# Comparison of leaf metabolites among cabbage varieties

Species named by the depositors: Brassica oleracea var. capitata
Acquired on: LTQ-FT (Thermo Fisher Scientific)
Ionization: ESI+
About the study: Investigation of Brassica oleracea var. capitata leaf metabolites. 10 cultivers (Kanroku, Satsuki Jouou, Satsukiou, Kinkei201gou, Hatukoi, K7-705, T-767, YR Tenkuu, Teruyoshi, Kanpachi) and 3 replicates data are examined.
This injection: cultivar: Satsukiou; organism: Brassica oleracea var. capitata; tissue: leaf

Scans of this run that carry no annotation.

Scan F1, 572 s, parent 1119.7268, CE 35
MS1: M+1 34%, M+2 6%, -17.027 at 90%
1) 1038.502 [100]
2) 783.210 [22]

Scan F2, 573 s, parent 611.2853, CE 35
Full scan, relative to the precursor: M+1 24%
1) 579.254 [9]
2) 578.257 [31]
3) 450.237 [19]
4) 449.220 [95]
5) 448.244 [48]
6) 437.162 [14]
7) 399.296 [19]
8) 398.291 [100]
9) 397.280 [42]
10) 369.266 [10]
11) 366.250 [11]
12) 365.370 [7]
13) 196.138 [7]
14) 195.099 [14]

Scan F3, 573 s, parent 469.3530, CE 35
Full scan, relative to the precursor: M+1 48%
1) 450.956 [100]
2) 428.030 [12]
3) 423.324 [8]
4) 421.237 [40]
5) 413.496 [7]
6) 405.082 [8]
7) 374.982 [15]
8) 343.031 [39]
9) 339.921 [6]
10) 339.211 [29]
11) 316.780 [14]
12) 302.827 [15]
13) 297.908 [21]
14) 291.326 [18]

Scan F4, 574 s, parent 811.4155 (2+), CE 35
1) 1222.494 [11]
2) 1165.566 [19]
3) 1164.670 [12]
4) 1066.458 [7]
5) 995.577 [5]
6) 793.797 [10]
7) 788.510 [28]
8) 737.437 [32]
9) 736.760 [100]
10) 722.784 [16]
11) 681.065 [17]
12) 680.193 [48]
13) 666.493 [16]
14) 665.721 [6]

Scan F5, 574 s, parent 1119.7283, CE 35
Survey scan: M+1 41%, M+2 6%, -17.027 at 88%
1) 946.788 [100]

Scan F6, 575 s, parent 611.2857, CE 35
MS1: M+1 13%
1) 579.344 [8]
2) 578.277 [32]
3) 450.231 [19]
4) 449.245 [97]
5) 448.239 [38]
6) 437.225 [12]
7) 436.205 [8]
8) 399.284 [17]
9) 398.280 [100]
10) 397.283 [46]
11) 369.233 [11]
12) 366.261 [12]
13) 196.165 [8]
14) 195.134 [14]

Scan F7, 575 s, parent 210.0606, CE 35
1) 192.890 [100]
2) 175.065 [6]

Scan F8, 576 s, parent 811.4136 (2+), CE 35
1) 1221.701 [7]
2) 1165.597 [14]
3) 1164.612 [12]
4) 1066.473 [6]
5) 1065.544 [6]
6) 801.813 [6]
7) 788.420 [15]
8) 787.803 [6]
9) 737.475 [26]
10) 736.709 [100]
11) 722.747 [14]
12) 681.013 [11]
13) 680.140 [48]
14) 666.146 [13]

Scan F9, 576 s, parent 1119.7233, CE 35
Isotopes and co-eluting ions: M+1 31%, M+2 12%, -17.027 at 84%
1) 1029.182 [80]
2) 999.300 [100]
3) 962.691 [83]
4) 877.251 [77]
5) 654.592 [24]

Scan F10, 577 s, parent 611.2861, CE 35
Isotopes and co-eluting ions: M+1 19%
1) 579.254 [10]
2) 578.215 [29]
3) 450.199 [24]
4) 449.233 [100]
5) 448.238 [41]
6) 437.191 [14]
7) 399.295 [18]
8) 398.269 [95]
9) 397.276 [43]
10) 369.272 [12]
11) 366.232 [10]
12) 365.243 [6]
13) 236.226 [7]
14) 195.107 [13]

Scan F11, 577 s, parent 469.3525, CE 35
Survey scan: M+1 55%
1) 452.186 [48]
2) 451.179 [97]
3) 432.870 [86]
4) 396.920 [100]
5) 391.259 [45]
6) 383.040 [26]
7) 370.756 [80]
8) 366.828 [18]
9) 359.421 [38]
10) 356.847 [80]
11) 351.173 [74]
12) 340.038 [74]
13) 339.062 [81]
14) 322.875 [49]

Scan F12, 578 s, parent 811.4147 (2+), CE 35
1) 1222.562 [5]
2) 1221.631 [5]
3) 1166.524 [5]
4) 1165.493 [15]
5) 1164.495 [11]
6) 1066.530 [5]
7) 793.625 [9]
8) 788.299 [21]
9) 737.581 [31]
10) 736.712 [100]
11) 722.969 [9]
12) 681.070 [11]
13) 680.214 [52]
14) 666.150 [14]
